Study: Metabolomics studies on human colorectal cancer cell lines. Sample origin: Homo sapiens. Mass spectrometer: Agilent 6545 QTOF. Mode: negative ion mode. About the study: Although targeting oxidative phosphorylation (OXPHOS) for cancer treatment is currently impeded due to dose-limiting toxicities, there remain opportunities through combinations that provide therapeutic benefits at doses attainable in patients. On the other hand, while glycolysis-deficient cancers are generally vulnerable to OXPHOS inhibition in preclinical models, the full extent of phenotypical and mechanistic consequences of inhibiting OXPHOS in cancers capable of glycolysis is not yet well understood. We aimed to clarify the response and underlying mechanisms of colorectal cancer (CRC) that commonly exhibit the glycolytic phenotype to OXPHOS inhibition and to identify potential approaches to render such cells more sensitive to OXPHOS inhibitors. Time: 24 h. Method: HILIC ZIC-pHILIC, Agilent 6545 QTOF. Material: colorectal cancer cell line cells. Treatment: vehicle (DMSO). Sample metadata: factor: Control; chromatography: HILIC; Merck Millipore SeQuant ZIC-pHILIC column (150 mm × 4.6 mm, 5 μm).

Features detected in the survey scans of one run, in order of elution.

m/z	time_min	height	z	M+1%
118.940	23.76	2.0e3	-	-
100.934	23.79	4.3e3	-	-
352.097	23.79	3.5e3	-	-
174.971	23.83	6.3e3	-	-
352.859	23.83	3.5e3	1	35
352.879	23.83	2.3e3	-	-
417.095	23.84	7.3e3	1	25
326.030	23.85	2.6e3	-	-
188.955	23.85	2.0e3	-	-
313.951	23.86	2.9e3	-	-
257.928	23.88	2.1e3	-	-
234.941	23.89	2.6e3	-	-
603.986	23.91	2.4e3	-	-
156.959	23.95	3.7e3	-	-
326.034	23.95	2.5e3	-	-
197.906	23.99	3.4e3	-	-
370.868	24.00	2.1e3	-	-
351.860	24.02	4.0e3	-	-
350.882	24.03	5.5e3	1	33
118.941	24.03	2.6e3	-	-
417.095	24.04	6.4e3	-	-
294.900	24.04	2.5e3	-	-
435.105	24.06	2.3e3	-	-
156.947	24.07	6.9e3	-	-
275.885	24.07	2.1e3	-	-
352.860	24.08	3.2e3	-	-
352.097	24.08	2.6e3	-	-
273.903	24.09	7.7e3	-	-
257.924	24.09	2.3e3	-	-
117.942	24.10	7.6e3	-	-
428.839	24.10	2.6e3	-	-
293.893	24.12	2.6e3	-	-
159.908	24.13	4.3e3	-	-
313.951	24.13	2.3e3	-	-
177.896	24.15	6.9e3	-	-
270.888	24.16	4.0e3	-	-
122.983	24.16	2.3e3	-	-
294.897	24.16	2.3e3	-	-
118.930	24.17	4.5e3	-	-
257.925	24.17	2.4e3	-	-
200.952	24.17	2.0e3	-	-
274.884	24.18	9.0e3	-	-
197.975	24.18	1.9e3	-	-
159.892	24.21	8.6e3	1	21
1115.904	24.21	4.7e3	-	-
114.934	24.24	7.2e3	-	-
178.910	24.24	2.9e3	-	-
274.900	24.25	5.0e3	-	-
189.031	24.25	2.3e3	-	-
258.940	24.26	4.2e3	-	-
174.901	24.29	2.9e3	-	-
259.921	24.30	2.0e3	-	-
1116.906	24.33	2.1e3	-	-
1037.927	24.34	3.8e3	-	-
114.947	24.34	3.7e3	-	-
197.920	24.34	2.2e3	-	-
97.932	24.34	2.1e3	-	-
177.912	24.35	4.0e3	-	-
156.946	24.37	5.6e3	-	-
199.954	24.37	2.5e3	-	-
78.978	24.37	2.4e3	-	-
435.107	24.38	2.8e3	-	-
156.959	24.39	4.0e3	-	-
178.894	24.39	3.5e3	-	-
233.942	24.39	2.6e3	-	-
259.921	24.41	1.9e3	-	-
120.053	24.44	4.5e3	-	-
270.908	24.45	2.6e3	-	-
336.898	24.48	3.4e3	-	-
197.908	24.48	2.2e3	-	-
189.032	24.53	2.5e3	-	-
239.158	24.54	2.9e3	-	-
139.002	24.54	2.1e3	-	-
418.099	24.57	2.0e3	-	-
197.974	24.59	2.1e3	-	-
235.007	24.60	2.2e3	-	-
178.907	24.61	2.5e3	-	-
112.950	24.62	3.3e3	-	-
275.886	24.63	1.9e3	-	-
112.937	24.64	6.3e3	-	-
273.903	24.65	5.7e3	-	-
314.886	24.66	2.3e3	-	-
165.018	24.68	2.1e3	-	-
197.905	24.69	2.4e3	-	-
326.031	24.70	2.6e3	-	-
376.858	24.70	2.0e3	-	-
198.970	24.71	6.6e3	-	-
350.882	24.71	3.2e3	-	-
257.924	24.72	2.2e3	-	-
486.901	24.73	3.4e3	-	-
418.098	24.75	2.4e3	-	-
188.998	24.75	2.0e3	-	-
352.867	24.75	2.0e3	-	-
189.032	24.78	2.7e3	-	-
303.543	24.79	2.1e3	-	-
197.958	24.80	4.3e3	-	-
411.089	24.80	3.1e3	1	34
242.979	24.80	2.4e3	-	-
314.885	24.81	2.0e3	-	-
436.109	24.83	3.0e3	-	-
326.036	24.86	2.5e3	-	-
373.082	24.86	2.2e3	-	-
197.974	24.86	2.0e3	-	-
350.881	24.87	2.4e3	-	-
426.078	24.88	2.0e3	-	-
137.987	24.93	2.5e3	-	-
416.087	24.98	2.4e3	-	-
310.935	25.00	2.8e3	-	-
344.062	25.00	2.0e3	-	-
232.925	25.01	6.1e3	-	-
197.957	25.01	3.0e3	-	-
197.970	25.01	2.3e3	-	-
603.985	25.02	2.2e3	-	-
466.891	25.05	3.6e3	-	-
191.037	25.05	3.4e3	-	-
174.956	25.05	3.1e3	-	-
259.924	25.06	2.2e3	-	-
208.042	25.08	2.3e3	-	-
1047.903	25.08	2.0e3	-	-
417.095	25.10	9.0e3	1	28
232.942	25.10	4.0e3	-	-
196.921	25.12	4.3e3	-	-
426.077	25.13	1.9e3	2	73
178.908	25.14	2.2e3	-	-
389.914	25.15	2.1e3	-	-
145.113	25.17	2.2e3	-	-
145.098	25.19	4.3e3	-	-
238.127	25.19	2.0e3	-	-
232.925	25.23	5.9e3	-	-
189.035	25.23	1.9e3	-	-
197.961	25.24	3.0e3	-	-
198.960	25.27	9.2e3	-	-
197.975	25.27	2.2e3	-	-
120.972	25.31	5.1e3	-	-
426.077	25.31	2.7e3	-	-
409.922	25.32	2.8e3	-	-
96.990	25.34	3.6e3	-	-
139.002	25.34	2.0e3	-	-
510.900	25.35	2.7e3	-	-
208.042	25.35	2.1e3	-	-
156.945	25.35	2.0e3	-	-
273.902	25.36	2.7e3	-	-
174.971	25.36	2.1e3	-	-
252.998	25.37	3.3e3	-	-
326.031	25.39	2.9e3	-	-
588.878	25.39	2.4e3	-	-
436.109	25.40	4.0e3	1	24
330.923	25.40	3.5e3	-	-
310.934	25.40	2.8e3	-	-
189.032	25.40	2.6e3	-	-
466.891	25.41	4.1e3	-	-
376.858	25.42	2.0e3	-	-
329.945	25.42	2.0e3	-	-
253.018	25.43	4.3e3	-	-
417.095	25.44	8.3e3	-	-
197.958	25.44	3.0e3	-	-
235.007	25.44	2.1e3	-	-
254.919	25.44	2.0e3	-	-
603.986	25.46	2.1e3	-	-
174.959	25.50	2.4e3	-	-
78.978	25.54	2.5e3	-	-
390.912	25.55	2.2e3	-	-
250.966	25.57	3.1e3	-	-
268.009	25.58	2.5e3	-	-
198.967	25.59	7.0e3	-	-
197.973	25.59	2.4e3	-	-
139.999	25.59	2.1e3	-	-
198.960	25.60	9.2e3	-	-
326.030	25.60	2.4e3	-	-
566.847	25.60	2.1e3	-	-
242.978	25.61	2.1e3	-	-
389.914	25.62	2.3e3	-	-
173.972	25.62	2.1e3	-	-
174.956	25.63	2.3e3	-	-
257.925	25.66	2.1e3	-	-
251.031	25.68	2.0e3	-	-
250.947	25.70	6.0e3	-	-
120.988	25.71	5.5e3	-	-
197.963	25.72	3.2e3	-	-
418.099	25.75	2.1e3	-	-
198.968	25.79	8.7e3	-	-
603.986	25.80	2.2e3	-	-
241.964	25.84	2.4e3	-	-
432.897	25.84	2.3e3	-	-
232.930	25.85	7.2e3	-	-
196.920	25.85	3.5e3	-	-
335.037	25.85	2.4e3	-	-
196.904	25.86	5.3e3	-	-
197.958	25.86	3.2e3	-	-
174.960	25.87	2.8e3	-	-
173.974	25.88	2.1e3	-	-
436.109	25.89	3.8e3	-	-
336.895	25.89	3.2e3	-	-
255.234	25.93	2.1e3	-	-
326.035	25.93	2.0e3	-	-
178.908	25.93	2.0e3	-	-
486.901	25.94	8.3e3	-	-
390.911	25.95	2.8e3	-	-
329.945	25.95	2.4e3	-	-
411.112	25.95	2.3e3	-	-
191.019	25.96	8.6e3	-	-
272.903	25.96	6.6e3	-	-
329.924	25.96	4.3e3	-	-
488.875	25.96	2.2e3	-	-
511.875	25.97	3.3e3	-	-
191.036	25.98	5.3e3	-	-
330.923	25.98	3.9e3	-	-
330.943	26.01	2.0e3	-	-
156.908	26.02	2.0e3	-	-
487.901	26.03	2.5e3	-	-
196.909	26.06	4.1e3	-	-
335.040	26.10	2.2e3	-	-
173.104	26.11	3.5e3	-	-
603.986	26.13	2.2e3	-	-
418.098	26.13	2.1e3	-	-
390.912	26.14	2.4e3	-	-
389.913	26.15	3.0e3	-	-
232.926	26.16	8.3e3	-	-
410.899	26.17	3.4e3	-	-
174.955	26.19	2.8e3	-	-
302.928	26.19	2.1e3	-	-
570.841	26.21	4.0e3	-	-
257.924	26.21	2.3e3	-	-
466.892	26.23	6.2e3	-	-
510.875	26.24	8.1e3	-	-
492.863	26.24	2.6e3	-	-
352.873	26.24	2.4e3	-	-
336.920	26.24	2.2e3	-	-
509.878	26.25	2.5e3	-	-
198.968	26.26	7.7e3	-	-
418.099	26.26	2.5e3	-	-
268.009	26.26	2.5e3	-	-
603.985	26.28	2.2e3	-	-
389.891	26.29	6.3e3	-	-
389.913	26.30	3.4e3	-	-
111.009	26.31	1.9e3	-	-
96.960	26.32	6.2e3	-	-
434.123	26.32	2.3e3	-	-
467.891	26.32	2.1e3	-	-
249.993	26.34	4.1e3	-	-
344.062	26.36	2.8e3	-	-
390.912	26.36	2.5e3	-	-
512.873	26.36	2.3e3	-	-
606.862	26.36	2.1e3	-	-
589.852	26.37	5.0e3	-	-
666.829	26.38	5.5e3	1	43
590.851	26.38	3.7e3	-	-
156.945	26.38	2.2e3	-	-
546.843	26.38	2.1e3	-	-
239.157	26.39	5.0e3	-	-
197.973	26.39	1.9e3	-	-
196.906	26.42	2.9e3	-	-
396.865	26.42	2.2e3	-	-
390.912	26.43	2.8e3	-	-
344.044	26.45	4.7e3	-	-
245.918	26.45	2.0e3	-	-
242.961	26.47	4.8e3	-	-
189.032	26.48	2.8e3	-	-
241.965	26.48	2.5e3	-	-
240.143	26.48	2.2e3	-	-
603.985	26.48	2.1e3	-	-
344.062	26.49	3.0e3	-	-
78.978	26.49	2.0e3	-	-
488.876	26.50	3.0e3	-	-
409.901	26.51	7.7e3	-	-
544.872	26.51	2.9e3	-	-
432.900	26.54	2.0e3	-	-
326.030	26.55	3.1e3	-	-
224.020	26.55	2.0e3	-	-
587.855	26.56	3.4e3	-	-
335.038	26.56	2.8e3	-	-
334.544	26.56	2.4e3	-	-
302.929	26.56	2.2e3	-	-
570.867	26.56	2.2e3	-	-
198.968	26.57	7.1e3	-	-
197.958	26.60	3.2e3	-	-
544.845	26.61	6.3e3	-	-
242.979	26.63	2.3e3	-	-
390.911	26.64	2.9e3	-	-
466.892	26.66	7.1e3	-	-
78.978	26.66	2.1e3	-	-
330.926	26.67	3.2e3	-	-
335.040	26.68	2.8e3	-	-
426.078	26.70	3.2e3	-	-
208.042	26.72	3.1e3	-	-
92.026	26.72	2.0e3	-	-
274.912	26.73	2.9e3	-	-
347.103	26.73	2.8e3	-	-
303.544	26.74	2.3e3	-	-
336.920	26.75	2.6e3	-	-
257.927	26.75	2.1e3	-	-
198.959	26.76	9.3e3	-	-
330.923	26.76	3.2e3	-	-
329.945	26.76	2.1e3	-	-
565.854	26.77	2.8e3	-	-
342.024	26.78	2.2e3	-	-
121.043	26.78	2.0e3	-	-
344.062	26.79	3.1e3	-	-
241.965	26.82	2.0e3	-	-
189.032	26.83	2.9e3	-	-
469.943	26.85	2.3e3	-	-
196.905	26.86	2.6e3	-	-
467.891	26.86	2.3e3	-	-
251.030	26.87	3.0e3	-	-
603.986	26.87	2.1e3	-	-
208.025	26.88	5.7e3	-	-
668.826	26.90	2.2e3	-	-
335.536	26.90	1.9e3	-	-
198.969	26.91	7.9e3	-	-
410.897	26.91	3.7e3	-	-
253.018	26.92	6.3e3	-	-
411.111	26.92	5.8e3	-	-
233.924	26.93	2.6e3	-	-
418.098	26.93	2.5e3	-	-
233.039	26.93	2.4e3	-	-
468.867	26.94	3.8e3	-	-
165.018	26.96	3.9e3	-	-
197.973	26.96	2.3e3	-	-
326.032	26.98	3.2e3	-	-
544.870	26.99	2.8e3	-	-
396.864	26.99	2.5e3	-	-
329.092	26.99	2.3e3	-	-
189.048	26.99	2.1e3	-	-
389.913	27.01	3.4e3	-	-
252.998	27.04	5.6e3	-	-
545.844	27.04	2.6e3	-	-
411.111	27.05	7.1e3	1	31
334.544	27.05	2.7e3	-	-
344.041	27.07	5.9e3	1	28
344.062	27.07	3.3e3	-	-
451.077	27.07	2.7e3	-	-
273.884	27.07	2.0e3	-	-
335.040	27.09	3.7e3	1	27
391.093	27.09	2.6e3	-	-
467.892	27.09	2.2e3	-	-
164.051	27.10	4.0e3	-	-
416.088	27.10	2.7e3	-	-
96.990	27.11	3.1e3	-	-
198.970	27.12	6.5e3	-	-
272.902	27.12	2.9e3	-	-
434.122	27.12	2.4e3	-	-
648.818	27.16	2.8e3	-	-
544.870	27.17	3.1e3	-	-
468.891	27.18	2.1e3	-	-
466.893	27.19	7.1e3	-	-
347.103	27.19	3.1e3	1	33
334.859	27.19	2.3e3	-	-
437.088	27.21	2.5e3	-	-
335.037	27.22	2.9e3	2	43
121.029	27.23	3.4e3	-	-
336.920	27.25	2.6e3	-	-
121.044	27.27	2.1e3	-	-
640.859	27.28	3.7e3	-	-
390.910	27.28	2.8e3	-	-
326.052	27.28	2.0e3	-	-
414.873	27.28	2.0e3	-	-
436.110	27.29	5.3e3	-	-
78.978	27.30	2.0e3	-	-
466.892	27.31	7.6e3	-	-
389.915	27.31	2.6e3	-	-
293.894	27.34	2.3e3	-	-
334.548	27.35	2.3e3	-	-
603.985	27.35	1.9e3	-	-
641.831	27.36	3.2e3	-	-
326.037	27.37	3.0e3	-	-
336.919	27.38	3.6e3	-	-
563.856	27.39	9.2e3	-	-
564.855	27.39	8.6e3	-	-
410.900	27.39	4.1e3	-	-
409.922	27.39	4.1e3	-	-
391.092	27.39	3.0e3	1	31
390.912	27.39	2.3e3	-	-
96.990	27.40	3.9e3	-	-
640.832	27.41	7.1e3	-	-
198.970	27.41	6.2e3	-	-
274.913	27.41	3.1e3	-	-
489.066	27.41	2.8e3	-	-
344.062	27.44	3.3e3	-	-
233.039	27.44	2.7e3	-	-
622.821	27.44	2.0e3	-	-
165.037	27.45	2.9e3	-	-
390.890	27.46	6.0e3	-	-
197.974	27.46	2.2e3	-	-
466.892	27.47	7.9e3	-	-
196.909	27.47	2.5e3	-	-
566.848	27.47	2.0e3	-	-
718.808	27.47	2.0e3	-	-
474.841	27.48	2.5e3	-	-
235.007	27.48	2.0e3	-	-
242.978	27.48	1.9e3	-	-
196.920	27.49	2.0e3	-	-
467.868	27.50	4.4e3	-	-
603.985	27.50	2.1e3	-	-
238.146	27.54	3.4e3	-	-
373.082	27.54	2.7e3	-	-
302.928	27.54	2.1e3	-	-
544.870	27.55	3.0e3	-	-
642.831	27.56	3.1e3	-	-
426.579	27.56	2.1e3	-	-
426.102	27.57	2.7e3	-	-
